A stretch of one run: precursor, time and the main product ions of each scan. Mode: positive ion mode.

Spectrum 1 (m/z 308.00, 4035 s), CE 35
strong (>30%): 298.91 289.88 249.12
medium (5-30%): 160.02

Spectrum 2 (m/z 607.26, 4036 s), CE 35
strong (>30%): 606.88

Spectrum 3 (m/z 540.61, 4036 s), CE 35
strong (>30%): 534.61
weak (<5%): 540.86 537.16 536.27 535.54 525.41 523.80 522.62 490.91 326.81

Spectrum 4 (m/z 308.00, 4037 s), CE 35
strong (>30%): 290.87 289.93 265.74 265.13 234.87

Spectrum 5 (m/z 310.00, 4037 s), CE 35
strong (>30%): 291.68 289.08
medium (5-30%): 307.92 292.35 256.78
weak (<5%): 281.29

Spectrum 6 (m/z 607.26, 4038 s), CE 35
strong (>30%): 606.93

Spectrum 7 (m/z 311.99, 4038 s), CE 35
strong (>30%): 295.01 293.79
medium (5-30%): 303.12 284.06 270.18 251.02

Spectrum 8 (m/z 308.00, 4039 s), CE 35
strong (>30%): 298.15 297.35 290.83 279.76

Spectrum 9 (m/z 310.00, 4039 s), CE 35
strong (>30%): 299.76 292.68 291.70 281.83 264.04

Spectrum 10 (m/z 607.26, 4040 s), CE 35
strong (>30%): 606.87

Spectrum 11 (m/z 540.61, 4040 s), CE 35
strong (>30%): 534.61
weak (<5%): 540.83 536.33 532.96 525.09 523.78 522.77 490.89 326.71

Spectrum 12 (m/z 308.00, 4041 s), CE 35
strong (>30%): 290.78 266.70
medium (5-30%): 289.76

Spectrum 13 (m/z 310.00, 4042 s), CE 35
strong (>30%): 291.79 207.92
medium (5-30%): 280.85

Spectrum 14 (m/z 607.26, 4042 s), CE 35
strong (>30%): 606.85

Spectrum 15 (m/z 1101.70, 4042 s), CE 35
strong (>30%): 1084.14 1043.98 893.04 665.93 665.02
medium (5-30%): 1102.08 1085.20 1043.12 970.95 892.00 860.00 647.91 646.86 485.85 484.82
weak (<5%): 988.98 876.05 874.34 835.02 666.94 607.96 597.98

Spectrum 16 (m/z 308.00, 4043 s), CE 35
strong (>30%): 300.30 298.20 289.74 281.90 266.74
medium (5-30%): 290.88 187.79

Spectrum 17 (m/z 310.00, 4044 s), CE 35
strong (>30%): 291.75 282.13
medium (5-30%): 289.03 282.81

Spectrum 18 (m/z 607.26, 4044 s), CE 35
strong (>30%): 606.83

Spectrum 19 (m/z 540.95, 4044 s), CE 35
strong (>30%): 534.70
medium (5-30%): 540.90
weak (<5%): 536.61 523.81 522.72 490.92 326.75

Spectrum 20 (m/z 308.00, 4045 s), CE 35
strong (>30%): 290.83 279.74 265.72
medium (5-30%): 289.72 287.72 179.93

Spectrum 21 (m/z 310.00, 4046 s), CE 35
strong (>30%): 292.27 179.81
medium (5-30%): 273.78

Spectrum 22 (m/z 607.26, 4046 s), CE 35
strong (>30%): 606.91

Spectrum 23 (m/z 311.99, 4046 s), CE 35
strong (>30%): 293.68 276.77
medium (5-30%): 297.86 292.01 269.78

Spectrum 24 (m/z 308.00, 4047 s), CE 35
strong (>30%): 290.06 170.01
medium (5-30%): 271.97

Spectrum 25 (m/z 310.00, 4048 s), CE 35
strong (>30%): 300.24 291.77 267.70
medium (5-30%): 292.76 282.93 269.09 193.88

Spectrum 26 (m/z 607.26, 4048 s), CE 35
strong (>30%): 606.86

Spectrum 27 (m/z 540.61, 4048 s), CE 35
strong (>30%): 534.62
weak (<5%): 540.95 536.45 525.13 523.79 522.76 509.32 490.99 326.79

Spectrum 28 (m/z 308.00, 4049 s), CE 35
strong (>30%): 291.11 290.04 289.22
medium (5-30%): 279.78

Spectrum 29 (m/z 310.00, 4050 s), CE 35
strong (>30%): 288.91 268.83

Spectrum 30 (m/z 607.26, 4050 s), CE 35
strong (>30%): 606.93

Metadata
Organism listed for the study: Solanum lycopersicum
MS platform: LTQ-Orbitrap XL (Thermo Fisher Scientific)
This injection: organism: Solanum lycopersicum; tissue: fruit; dev stage: stage 4 fruit; ecotype: Micro-Tom; cultivar: Micro-Tom
Dataset: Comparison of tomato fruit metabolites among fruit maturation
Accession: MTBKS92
